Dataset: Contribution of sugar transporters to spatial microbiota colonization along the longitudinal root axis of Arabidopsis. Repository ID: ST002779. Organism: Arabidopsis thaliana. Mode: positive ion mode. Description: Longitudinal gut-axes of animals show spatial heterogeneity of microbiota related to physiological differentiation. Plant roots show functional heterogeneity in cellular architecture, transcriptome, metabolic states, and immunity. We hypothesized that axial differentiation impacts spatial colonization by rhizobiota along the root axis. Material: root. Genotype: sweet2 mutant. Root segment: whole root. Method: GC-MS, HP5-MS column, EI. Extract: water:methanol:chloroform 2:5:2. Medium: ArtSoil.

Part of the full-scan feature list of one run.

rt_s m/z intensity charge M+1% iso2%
1027 182.0 2.5e3 - - -
1027 232.1 2.4e3 - - -
1027 197.0 2.2e3 - - -
1027 347.1 2.2e3 - - -
1027 172.0 2.2e3 - - -
1027 252.0 1.8e3 - - -
1027 100.0 9.2e3 - - -
1027 326.1 6.9e3 - - -
1027 157.0 5.8e3 - - -
1027 324.1 5.5e3 - - -
1027 516.3 5.4e3 1 49 26
1027 259.1 5.2e3 - - -
1027 274.1 5.0e3 - - -
1027 426.1 4.1e3 1 42 21
1027 154.0 3.9e3 - - -
1027 488.3 3.4e3 1 50 -
1027 531.3 2.4e3 1 56 -
1027 158.0 2.4e3 - - -
1027 174.0 2.1e3 - - -
1027 140.0 2.0e3 - - -
1028 179.1 6.9e3 - - -
1032 172.1 6.6e3 - - -
1032 364.2 3.5e3 - - -
1032 277.1 2.1e3 - - -
1032 245.1 1.9e3 - - -
1032 103.1 1.6e4 1 12 -
1032 334.1 1.2e4 - - -
1032 335.1 6.2e3 1 35 -
1032 394.2 5.3e3 - - -
1032 189.0 4.1e3 - - -
1032 305.1 3.4e3 - - -
1032 173.0 3.2e3 - - -
1032 235.1 2.8e3 - - -
1032 365.2 2.6e3 - - -
1032 395.1 2.6e3 - - -
1032 306.1 1.9e3 - - -
1032 393.1 3.7e3 - - -
1032 221.0 2.4e3 - - -
1033 331.1 2.2e3 - - -
1036 253.0 3.3e3 - - -
